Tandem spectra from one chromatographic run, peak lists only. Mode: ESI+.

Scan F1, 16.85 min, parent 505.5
[179.1, 122]
[197.1, 249]
[209.1, 470]
[211.1, 153]
[225.0, 165]
[251.1, 178]
[271.0, 185]
[283.1, 466]
[285.2, 139]
[345.1, 162]
[357.2, 222]
[431.1, 488]
[432.2, 162]
[469.2, 153]
[471.2, 159]
[487.3, 1000]
[487.7, 191]
[488.3, 135]

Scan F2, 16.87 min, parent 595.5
[213.1, 119]
[287.0, 1000]
[288.0, 130]
[293.0, 122]
[299.0, 169]
[313.0, 139]
[325.1, 119]
[329.2, 207]
[343.1, 117]
[409.1, 120]
[415.2, 121]
[447.0, 136]
[449.1, 403]
[495.9, 130]
[521.2, 431]
[537.2, 146]
[577.2, 356]
[595.3, 154]

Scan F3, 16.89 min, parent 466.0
[181.2, 21]
[200.9, 158]
[201.4, 12]
[205.1, 48]
[228.0, 172]
[281.9, 199]
[282.4, 11]
[300.1, 664]
[300.4, 93]
[329.0, 623]
[329.5, 58]
[347.1, 248]
[347.5, 16]
[377.1, 132]
[401.0, 212]
[401.5, 17]
[419.0, 1000]
[419.5, 95]

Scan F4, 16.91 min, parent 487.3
[164.9, 323]
[176.9, 121]
[187.1, 259]
[221.1, 309]
[231.1, 457]
[267.1, 186]
[283.3, 113]
[295.3, 318]
[336.1, 277]
[337.3, 158]
[371.3, 326]
[381.1, 1000]
[432.7, 130]
[438.3, 495]
[443.2, 273]
[457.2, 162]
[460.3, 200]
[469.2, 373]

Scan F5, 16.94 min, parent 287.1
[166.1, 134]
[231.2, 146]
[231.7, 13]
[287.0, 1000]
[287.3, 127]

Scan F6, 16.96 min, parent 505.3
[172.9, 123]
[197.0, 210]
[209.0, 442]
[211.1, 138]
[223.1, 121]
[225.0, 110]
[251.0, 180]
[271.0, 193]
[283.1, 386]
[297.1, 166]
[325.2, 111]
[345.2, 174]
[357.1, 261]
[413.2, 121]
[431.2, 548]
[432.1, 124]
[487.2, 1000]
[488.3, 129]

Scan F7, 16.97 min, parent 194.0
[135.2, 14]
[147.1, 12]
[151.2, 6]
[165.1, 5]
[175.1, 20]
[177.0, 13]
[182.9, 14]
[184.1, 7]
[191.1, 14]
[194.1, 1000]

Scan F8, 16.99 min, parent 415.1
[179.2, 103]
[181.0, 90]
[183.0, 84]
[197.1, 239]
[209.0, 495]
[223.0, 209]
[224.1, 78]
[233.1, 78]
[236.9, 85]
[255.0, 1000]
[255.4, 115]
[267.1, 330]
[283.1, 458]
[327.2, 156]
[341.2, 178]
[378.2, 162]
[396.2, 491]
[397.1, 125]

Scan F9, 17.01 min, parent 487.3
[157.2, 241]
[167.4, 617]
[176.1, 584]
[177.1, 693]
[205.2, 226]
[231.8, 278]
[234.9, 618]
[249.1, 547]
[261.9, 472]
[273.2, 326]
[276.9, 657]
[293.2, 516]
[294.1, 1000]
[326.9, 611]
[426.8, 437]
[435.1, 468]
[441.2, 947]
[469.2, 277]

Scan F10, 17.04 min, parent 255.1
[123.3, 1000]
[123.7, 283]
[141.1, 131]
[181.2, 316]
[183.1, 527]
[183.5, 34]
[196.8, 25]
[222.9, 464]
[223.4, 38]
[224.9, 42]
[237.1, 570]
[237.5, 45]

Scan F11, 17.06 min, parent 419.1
[137.2, 87]
[179.1, 230]
[197.0, 312]
[198.1, 106]
[210.9, 148]
[227.2, 98]
[255.1, 174]
[271.0, 1000]
[271.4, 143]
[287.0, 170]
[302.4, 100]
[321.1, 91]
[330.2, 112]
[345.1, 734]
[365.1, 120]
[372.0, 111]
[401.1, 399]
[419.0, 116]

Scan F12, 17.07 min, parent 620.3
[231.1, 69]
[265.1, 153]
[267.1, 65]
[279.1, 68]
[297.1, 76]
[345.1, 121]
[353.2, 64]
[357.1, 63]
[415.0, 109]
[497.4, 70]
[557.4, 98]
[575.4, 73]
[584.2, 73]
[585.3, 506]
[585.7, 80]
[601.1, 93]
[603.4, 1000]
[603.7, 165]

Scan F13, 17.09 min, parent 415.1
[207.1, 108]
[209.0, 626]
[223.1, 159]
[234.9, 102]
[251.0, 84]
[255.1, 1000]
[255.5, 116]
[267.1, 146]
[283.0, 306]
[327.2, 98]
[341.1, 127]
[347.7, 112]
[378.1, 279]
[379.1, 160]
[380.2, 89]
[396.2, 115]
[397.1, 168]
[406.5, 174]

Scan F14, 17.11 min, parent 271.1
[106.2, 440]
[164.9, 596]
[165.3, 42]
[197.4, 1000]
[197.9, 66]

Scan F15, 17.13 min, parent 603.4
[174.9, 194]
[177.1, 73]
[204.9, 392]
[215.1, 58]
[221.1, 98]
[265.1, 231]
[311.1, 108]
[337.1, 317]
[377.2, 65]
[452.6, 197]
[469.3, 440]
[513.3, 292]
[541.2, 206]
[567.3, 62]
[575.4, 508]
[583.9, 126]
[585.3, 1000]
[585.7, 135]

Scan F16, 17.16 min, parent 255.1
[95.6, 306]
[122.2, 279]
[123.3, 193]
[181.1, 699]
[181.5, 51]
[183.0, 990]
[183.5, 95]
[195.3, 1000]
[195.8, 80]
[196.9, 531]
[197.3, 38]
[237.1, 715]
[237.5, 51]

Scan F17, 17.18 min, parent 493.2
[197.0, 609]
[211.0, 616]
[271.0, 1000]
[271.4, 117]
[285.1, 551]
[301.0, 258]
[311.1, 128]
[345.1, 514]
[346.2, 135]
[347.1, 152]
[403.1, 120]
[418.1, 125]
[419.2, 817]
[419.8, 138]
[439.4, 178]
[457.1, 137]
[475.2, 179]
[493.3, 174]

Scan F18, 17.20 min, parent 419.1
[123.2, 186]
[137.1, 304]
[193.1, 229]
[195.1, 242]
[197.0, 533]
[211.1, 297]
[213.1, 225]
[239.1, 172]
[255.1, 318]
[269.0, 218]
[271.1, 265]
[329.2, 293]
[345.1, 1000]
[383.3, 239]
[387.1, 214]
[401.2, 221]
[409.2, 188]
[419.1, 176]

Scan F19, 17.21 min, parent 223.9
[139.1, 5]
[165.1, 44]
[179.2, 11]
[183.1, 7]
[189.1, 7]
[195.1, 9]
[205.1, 22]
[207.1, 9]
[224.1, 1000]

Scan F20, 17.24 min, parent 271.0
[123.3, 361]
[123.7, 29]
[137.1, 450]
[137.5, 35]
[178.8, 39]
[196.9, 1000]
[197.4, 81]

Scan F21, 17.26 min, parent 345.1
[106.8, 440]
[107.3, 36]
[136.2, 68]
[197.0, 439]
[197.4, 38]
[211.1, 1000]
[211.5, 75]
[212.9, 227]
[234.9, 162]
[253.1, 95]
[271.1, 665]
[271.5, 59]
[305.7, 211]

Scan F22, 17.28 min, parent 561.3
[209.1, 18]
[222.9, 24]
[267.1, 11]
[323.0, 110]
[323.4, 15]
[369.1, 1000]
[369.5, 144]
[369.9, 26]
[399.2, 13]
[431.1, 13]
[525.3, 10]
[543.3, 37]

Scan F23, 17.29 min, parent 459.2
[181.1, 249]
[197.0, 684]
[224.9, 242]
[237.0, 267]
[239.1, 226]
[253.0, 280]
[255.1, 333]
[267.1, 224]
[271.0, 238]
[295.2, 239]
[299.0, 227]
[311.1, 319]
[327.1, 478]
[329.1, 549]
[385.1, 250]
[399.0, 266]
[441.2, 1000]
[443.2, 223]

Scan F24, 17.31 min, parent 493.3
[179.0, 124]
[195.0, 118]
[197.0, 357]
[211.1, 283]
[225.0, 161]
[227.0, 126]
[251.1, 163]
[253.1, 128]
[269.0, 114]
[271.0, 581]
[285.1, 376]
[345.1, 332]
[419.2, 1000]
[419.6, 130]
[445.4, 147]
[459.2, 151]
[475.2, 175]
[493.2, 256]

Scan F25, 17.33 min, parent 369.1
[123.2, 25]
[133.2, 23]
[147.1, 54]
[149.1, 60]
[151.1, 23]
[161.1, 42]
[163.1, 117]
[187.0, 19]
[195.1, 130]
[195.4, 26]
[209.0, 43]
[223.0, 156]
[267.1, 24]
[295.0, 58]
[305.0, 19]
[323.0, 1000]
[323.4, 122]
[323.9, 19]

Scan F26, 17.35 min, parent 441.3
[164.3, 813]
[175.1, 473]
[177.1, 589]
[214.9, 259]
[260.2, 811]
[283.1, 681]
[287.2, 1000]
[295.1, 266]
[307.1, 986]
[307.5, 81]
[338.9, 482]
[381.2, 303]
[387.3, 392]
[395.2, 428]
[396.1, 354]
[423.0, 190]
[423.4, 203]
[432.7, 123]

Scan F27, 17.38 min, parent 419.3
[123.1, 332]
[123.5, 29]
[196.9, 634]
[197.4, 49]
[198.2, 87]
[211.0, 937]
[211.5, 90]
[226.9, 102]
[237.2, 143]
[271.0, 489]
[271.2, 603]
[272.1, 82]
[286.9, 275]
[344.2, 393]
[344.6, 32]
[345.2, 1000]
[345.7, 94]

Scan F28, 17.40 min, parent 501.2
[181.1, 33]
[228.0, 108]
[246.0, 338]
[246.4, 43]
[246.9, 37]
[300.0, 590]
[300.4, 59]
[301.1, 95]
[329.1, 96]
[347.1, 1000]
[347.5, 121]
[348.0, 140]
[419.0, 410]
[419.4, 44]
[420.1, 47]
[466.1, 771]
[466.4, 129]
[467.0, 88]

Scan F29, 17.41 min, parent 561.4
[163.0, 15]
[195.1, 12]
[223.0, 17]
[251.0, 13]
[265.1, 13]
[265.9, 12]
[271.1, 20]
[323.1, 116]
[323.5, 12]
[369.1, 1000]
[369.5, 122]
[370.1, 20]
[413.2, 13]
[431.1, 14]
[487.2, 14]
[525.2, 17]
[542.3, 12]
[543.2, 26]

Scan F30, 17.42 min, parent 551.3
[181.1, 312]
[197.1, 495]
[211.0, 292]
[253.1, 279]
[255.0, 636]
[269.2, 278]
[271.1, 649]
[283.1, 279]
[285.1, 411]
[327.2, 318]
[329.3, 787]
[343.1, 303]
[345.1, 322]
[359.1, 335]
[403.2, 393]
[477.2, 1000]
[478.2, 336]
[533.1, 547]

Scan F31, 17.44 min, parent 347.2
[127.2, 107]
[127.7, 11]
[181.0, 86]
[199.0, 43]
[228.0, 37]
[246.0, 203]
[246.4, 27]
[253.1, 50]
[300.0, 1000]
[300.4, 116]
[300.9, 16]

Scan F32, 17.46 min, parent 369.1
[123.2, 28]
[133.3, 34]
[147.1, 31]
[149.0, 61]
[151.1, 48]
[161.0, 52]
[163.1, 88]
[195.0, 141]
[209.1, 58]
[222.9, 158]
[223.4, 15]
[230.9, 13]
[240.9, 13]
[266.9, 18]
[295.0, 24]
[323.0, 1000]
[323.5, 96]
[323.8, 13]

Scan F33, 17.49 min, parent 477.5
[138.9, 184]
[164.2, 341]
[180.9, 666]
[193.1, 739]
[197.0, 366]
[211.1, 281]
[249.1, 182]
[251.0, 605]
[253.1, 169]
[255.1, 885]
[268.9, 345]
[271.0, 1000]
[275.2, 414]
[295.2, 139]
[311.1, 325]
[343.1, 197]
[385.1, 503]
[403.4, 467]

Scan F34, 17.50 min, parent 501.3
[228.0, 112]
[229.0, 35]
[245.9, 51]
[282.0, 34]
[300.1, 39]
[329.1, 252]
[329.5, 34]
[330.0, 31]
[347.1, 97]
[364.1, 31]
[401.0, 32]
[419.1, 441]
[419.5, 57]
[420.0, 29]
[448.0, 34]
[466.1, 1000]
[466.5, 120]
[467.0, 158]

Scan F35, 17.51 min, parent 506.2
[268.1, 101]
[283.1, 157]
[297.1, 86]
[340.0, 86]
[343.2, 81]
[345.0, 173]
[357.0, 78]
[387.0, 845]
[387.4, 93]
[388.1, 143]
[414.1, 94]
[431.1, 83]
[459.1, 1000]
[459.5, 105]
[460.0, 126]
[470.1, 79]
[471.2, 121]
[506.1, 550]

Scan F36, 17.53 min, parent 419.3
[137.1, 202]
[179.1, 130]
[181.1, 526]
[197.0, 383]
[211.0, 160]
[228.0, 403]
[253.0, 109]
[271.1, 264]
[282.0, 1000]
[282.4, 131]
[287.2, 138]
[300.1, 457]
[329.0, 393]
[345.1, 669]
[347.0, 201]
[372.0, 244]
[401.1, 318]
[419.1, 136]

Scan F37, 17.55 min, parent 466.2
[181.0, 67]
[198.0, 21]
[213.0, 36]
[228.0, 246]
[228.4, 31]
[242.9, 28]
[282.0, 226]
[300.0, 288]
[300.5, 25]
[329.1, 421]
[329.5, 46]
[347.0, 284]
[347.4, 28]
[372.1, 23]
[401.0, 57]
[419.1, 1000]
[419.5, 105]
[448.0, 36]

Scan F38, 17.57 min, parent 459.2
[151.1, 72]
[284.1, 69]
[295.0, 250]
[298.0, 253]
[339.3, 197]
[340.1, 362]
[350.2, 120]
[367.1, 552]
[367.5, 81]
[368.2, 77]
[379.1, 412]
[387.0, 82]
[397.1, 79]
[412.1, 1000]
[413.0, 359]
[415.0, 439]
[416.0, 277]
[441.2, 247]

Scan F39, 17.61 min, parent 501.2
[210.0, 28]
[228.0, 52]
[281.0, 28]
[300.0, 88]
[311.2, 41]
[329.0, 124]
[347.0, 126]
[348.0, 64]
[369.2, 30]
[419.1, 506]
[419.5, 43]
[420.1, 100]
[427.3, 28]
[448.0, 61]
[466.0, 1000]
[466.5, 107]
[467.0, 216]
[483.2, 38]

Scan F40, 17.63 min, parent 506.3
[179.1, 238]
[197.0, 279]
[209.0, 563]
[211.0, 275]
[223.0, 354]
[225.1, 343]
[271.2, 481]
[283.0, 559]
[285.0, 404]
[341.1, 249]
[345.1, 799]
[357.1, 532]
[387.0, 315]
[431.2, 771]
[459.1, 1000]
[471.2, 419]
[488.3, 698]
[488.9, 221]

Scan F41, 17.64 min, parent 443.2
[193.1, 219]
[195.1, 192]
[209.1, 263]
[223.0, 203]
[225.0, 217]
[237.0, 258]
[251.0, 243]
[253.0, 217]
[255.0, 192]
[283.1, 612]
[295.1, 253]
[307.2, 212]
[357.1, 219]
[392.0, 176]
[407.2, 663]
[409.2, 226]
[424.1, 302]
[425.2, 1000]

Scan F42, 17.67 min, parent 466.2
[152.8, 42]
[181.0, 175]
[197.8, 51]
[228.1, 199]
[242.8, 53]
[246.1, 72]
[282.0, 160]
[300.0, 288]
[300.4, 23]
[329.0, 189]
[347.0, 218]
[347.4, 21]
[372.1, 34]
[403.1, 45]
[419.1, 1000]
[419.5, 128]
[420.2, 104]
[447.9, 39]

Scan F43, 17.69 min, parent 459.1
[238.8, 363]
[239.2, 23]
[295.1, 632]
[295.5, 49]
[339.9, 155]
[378.9, 45]
[414.9, 196]
[416.1, 128]
[430.1, 1000]
[430.5, 78]

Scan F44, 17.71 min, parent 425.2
[122.9, 578]
[123.4, 50]
[173.1, 519]
[173.5, 46]
[183.2, 569]
[183.6, 54]
[201.1, 811]
[201.5, 63]
[207.1, 545]
[207.5, 36]
[228.9, 147]
[271.1, 324]
[336.2, 170]
[346.2, 1000]
[346.7, 81]
[406.1, 517]
[406.5, 34]
[407.2, 92]

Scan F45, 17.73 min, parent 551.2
[197.1, 336]
[211.0, 376]
[255.0, 911]
[269.0, 308]
[271.0, 538]
[285.0, 1000]
[309.1, 232]
[329.1, 646]
[343.3, 365]
[345.2, 757]
[387.2, 286]
[403.2, 546]
[476.4, 225]
[477.2, 865]
[493.2, 241]
[505.1, 365]
[515.3, 421]
[532.9, 252]

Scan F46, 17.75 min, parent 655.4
[197.2, 325]
[211.1, 389]
[271.1, 618]
[285.1, 415]
[309.1, 562]
[357.2, 505]
[358.2, 330]
[359.2, 369]
[419.1, 376]
[433.1, 443]
[493.0, 448]
[516.9, 355]
[523.1, 365]
[535.3, 433]
[567.2, 1000]
[581.1, 611]
[604.1, 343]
[637.2, 677]

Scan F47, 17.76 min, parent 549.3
[181.9, 167]
[195.1, 349]
[243.0, 224]
[253.0, 192]
[269.1, 352]
[271.0, 223]
[283.0, 201]
[287.1, 171]
[297.1, 222]
[307.1, 238]
[311.2, 180]
[325.1, 229]
[461.2, 182]
[475.2, 219]
[513.2, 489]
[515.3, 264]
[531.4, 1000]
[532.3, 337]

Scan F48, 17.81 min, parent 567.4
[213.1, 189]
[253.1, 1000]
[253.5, 88]
[255.0, 36]
[285.2, 657]
[285.6, 66]
[297.1, 92]
[341.1, 164]
[345.2, 199]
[359.1, 164]
[427.2, 49]
[493.2, 291]

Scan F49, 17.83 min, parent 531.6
[151.1, 253]
[177.1, 863]
[177.4, 144]
[219.1, 304]
[220.9, 523]
[231.1, 323]
[250.2, 617]
[294.2, 286]
[314.8, 775]
[337.2, 326]
[363.1, 263]
[371.2, 995]
[371.6, 108]
[425.1, 108]
[512.2, 1000]
[512.6, 124]
[513.2, 820]
[513.6, 163]

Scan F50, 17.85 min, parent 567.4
[191.1, 171]
[197.1, 442]
[211.0, 462]
[213.0, 169]
[267.1, 159]
[271.1, 1000]
[285.1, 628]
[313.1, 172]
[345.1, 435]
[359.2, 374]
[387.1, 482]
[419.2, 359]
[479.2, 191]
[493.2, 882]
[493.5, 217]
[494.0, 159]
[520.8, 203]
[535.1, 159]

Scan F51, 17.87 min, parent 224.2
[165.1, 22]
[167.0, 6]
[177.2, 9]
[179.1, 7]
[181.1, 5]
[182.2, 6]
[183.0, 11]
[195.1, 28]
[205.0, 23]
[206.0, 8]
[224.1, 1000]
[224.5, 158]

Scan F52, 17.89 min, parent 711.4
[209.0, 514]
[254.9, 297]
[279.8, 392]
[285.1, 355]
[341.1, 1000]
[359.2, 366]
[371.4, 271]
[403.2, 470]
[429.2, 519]
[432.3, 265]
[433.2, 299]
[503.3, 286]
[505.2, 370]
[594.1, 486]
[637.3, 559]
[677.3, 387]
[692.2, 769]
[693.3, 362]

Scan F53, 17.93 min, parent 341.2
[180.8, 262]
[222.0, 1000]
[222.4, 91]
[267.2, 443]
[267.6, 45]

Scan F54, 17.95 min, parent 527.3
[145.2, 19]
[163.0, 709]
[163.4, 116]
[164.1, 28]
[211.2, 11]
[301.1, 14]
[329.0, 18]
[330.1, 12]
[347.1, 1000]
[347.5, 172]
[348.1, 218]
[348.5, 43]
[351.3, 16]
[355.2, 13]
[365.0, 34]
[439.3, 11]
[479.9, 12]
[509.3, 17]

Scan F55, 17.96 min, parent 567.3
[197.1, 409]
[211.0, 413]
[271.0, 619]
[285.0, 319]
[286.0, 166]
[343.2, 154]
[345.2, 161]
[347.3, 152]
[365.2, 185]
[377.0, 234]
[379.1, 198]
[387.1, 1000]
[387.4, 149]
[405.1, 150]
[419.1, 396]
[435.3, 165]
[493.2, 896]
[549.2, 245]

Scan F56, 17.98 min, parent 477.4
[179.1, 193]
[181.2, 192]
[197.0, 260]
[209.0, 182]
[211.0, 170]
[235.0, 180]
[251.1, 287]
[255.1, 755]
[266.9, 172]
[269.0, 382]
[271.1, 594]
[329.1, 456]
[345.2, 356]
[402.2, 183]
[403.2, 1000]
[441.2, 332]
[459.2, 546]
[477.2, 192]

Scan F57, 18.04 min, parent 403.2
[137.3, 278]
[141.1, 368]
[181.1, 89]
[197.2, 946]
[197.9, 151]
[211.1, 1000]
[211.5, 89]
[253.1, 696]
[254.1, 257]
[255.0, 651]
[255.3, 181]
[269.2, 560]
[271.1, 441]
[300.9, 227]
[329.1, 71]
[369.1, 911]
[369.5, 87]
[373.1, 144]

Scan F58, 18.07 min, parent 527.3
[163.0, 458]
[163.4, 98]
[195.1, 82]
[209.0, 76]
[251.0, 104]
[265.0, 106]
[267.0, 102]
[295.0, 84]
[297.1, 90]
[347.1, 1000]
[347.5, 147]
[348.1, 109]
[383.0, 71]
[438.2, 72]
[439.2, 100]
[460.6, 72]
[491.2, 67]
[509.2, 195]

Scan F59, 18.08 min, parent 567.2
[193.0, 403]
[197.0, 296]
[211.1, 491]
[251.2, 240]
[252.9, 306]
[255.1, 315]
[271.1, 781]
[285.1, 504]
[287.0, 215]
[345.1, 560]
[359.2, 449]
[418.1, 232]
[419.2, 426]
[459.1, 239]
[477.2, 227]
[492.2, 212]
[493.1, 1000]
[520.2, 204]

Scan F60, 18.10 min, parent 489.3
[179.1, 179]
[207.1, 277]
[209.0, 1000]
[210.0, 233]
[223.0, 211]
[255.1, 483]
[267.1, 206]
[269.1, 592]
[271.0, 180]
[283.1, 855]
[329.2, 434]
[341.1, 311]
[357.2, 290]
[369.1, 187]
[415.2, 204]
[453.1, 210]
[470.3, 529]
[471.3, 643]

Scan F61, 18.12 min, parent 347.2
[135.4, 65]
[145.3, 173]
[145.8, 13]
[163.0, 1000]
[163.4, 97]
[163.9, 161]
[164.4, 14]

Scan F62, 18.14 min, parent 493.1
[193.3, 215]
[211.2, 333]
[212.9, 179]
[213.9, 266]
[271.0, 968]
[285.0, 873]
[287.0, 408]
[311.0, 771]
[345.2, 151]
[353.1, 362]
[360.9, 275]
[377.8, 644]
[379.2, 513]
[400.9, 184]
[419.1, 214]
[459.1, 1000]
[459.4, 206]
[461.1, 703]

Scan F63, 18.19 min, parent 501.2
[181.1, 83]
[228.0, 91]
[239.0, 87]
[246.0, 223]
[267.1, 74]
[281.1, 76]
[300.1, 376]
[311.1, 80]
[341.2, 164]
[347.0, 994]
[347.4, 121]
[357.1, 87]
[365.1, 96]
[419.0, 121]
[466.1, 1000]
[466.5, 147]
[482.3, 133]
[483.2, 96]

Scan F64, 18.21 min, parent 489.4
[197.1, 322]
[209.0, 948]
[211.0, 226]
[255.0, 562]
[267.0, 1000]
[269.2, 403]
[271.0, 329]
[283.1, 460]
[297.0, 259]
[313.1, 218]
[329.1, 701]
[341.1, 597]
[357.1, 420]
[415.2, 520]
[443.3, 227]
[452.1, 232]
[455.2, 252]
[470.2, 229]

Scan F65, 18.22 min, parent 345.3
[123.2, 153]
[137.1, 143]
[181.1, 87]
[197.1, 324]
[213.2, 84]
[255.0, 122]
[267.0, 133]
[269.0, 118]
[271.0, 577]
[271.4, 138]
[297.2, 100]
[299.0, 148]
[309.2, 109]
[310.1, 103]
[326.1, 121]
[327.2, 1000]
[327.6, 119]
[345.1, 520]

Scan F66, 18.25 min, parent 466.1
[161.9, 36]
[209.1, 145]
[209.5, 11]
[228.0, 203]
[228.4, 18]
[300.0, 1000]
[300.5, 96]
[303.1, 28]
[341.3, 36]
[347.1, 256]
[347.4, 39]
[419.1, 662]
[419.4, 88]
[447.2, 15]

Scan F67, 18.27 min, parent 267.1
[122.1, 20]
[206.9, 292]
[207.4, 21]
[209.1, 1000]
[209.6, 81]
[226.0, 274]
[226.4, 16]

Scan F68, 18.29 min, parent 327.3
[133.3, 1000]
[133.8, 68]
[151.2, 165]
[174.8, 464]
[175.3, 33]
[176.9, 311]
[177.4, 19]
[198.1, 689]
[198.5, 52]
[240.1, 218]
[240.5, 19]
[264.8, 168]
[265.1, 211]
[283.1, 110]
[307.9, 327]
[308.4, 27]

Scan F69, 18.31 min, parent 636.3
[186.1, 229]
[211.0, 228]
[228.1, 281]
[244.8, 228]
[251.1, 258]
[253.0, 280]
[255.1, 320]
[355.2, 321]
[357.1, 389]
[359.0, 271]
[365.2, 230]
[401.2, 258]
[505.2, 435]
[518.8, 330]
[531.4, 276]
[560.2, 227]
[563.3, 280]
[619.4, 1000]

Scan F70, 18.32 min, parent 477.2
[181.1, 186]
[183.1, 274]
[197.0, 426]
[211.1, 457]
[213.1, 199]
[226.9, 239]
[255.1, 925]
[269.0, 270]
[271.0, 679]
[272.0, 283]
[285.0, 263]
[318.1, 184]
[329.2, 432]
[357.2, 183]
[400.2, 203]
[403.2, 981]
[404.2, 229]
[459.2, 1000]

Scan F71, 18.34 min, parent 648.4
[209.0, 611]
[222.9, 548]
[255.2, 452]
[271.1, 574]
[283.1, 778]
[295.2, 534]
[312.0, 496]
[329.2, 731]
[331.2, 501]
[339.1, 474]
[341.1, 1000]
[353.1, 600]
[358.2, 403]
[369.1, 428]
[459.1, 601]
[500.2, 409]
[574.3, 608]
[575.3, 731]

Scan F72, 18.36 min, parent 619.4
[195.1, 733]
[195.5, 55]
[207.2, 40]
[219.1, 283]
[231.1, 463]
[238.9, 116]
[275.2, 482]
[323.4, 1000]
[323.8, 94]
[337.2, 720]
[337.6, 59]
[399.8, 145]
[400.3, 566]
[513.3, 475]
[557.4, 931]
[557.9, 75]
[575.3, 531]
[575.8, 53]

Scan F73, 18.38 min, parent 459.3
[132.9, 558]
[133.2, 347]
[177.2, 1000]
[177.9, 605]
[210.9, 189]
[217.1, 349]
[219.1, 370]
[223.1, 160]
[239.2, 232]
[265.1, 554]
[312.7, 768]
[327.2, 419]
[348.8, 209]
[353.3, 259]
[371.3, 581]
[423.6, 546]
[424.3, 163]
[441.2, 603]

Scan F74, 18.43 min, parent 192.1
[133.1, 35]
[163.1, 59]
[163.5, 11]
[172.9, 17]
[190.4, 11]
[192.1, 1000]
[192.5, 169]

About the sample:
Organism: Heteropterys umbellata
Instrument: Amazon SL (Bruker Daltonics amaZon series)
Sample: extract: ethanol-water (4:1); method: LC-MS/MS positive ESI, C18, ion trap; material: leaves; setting: Sao , Brazil
Study: Heteropterys umbellata (Malpighiaceae) plant extracts
Tags: Malpighiaceae, Plants, Untargeted
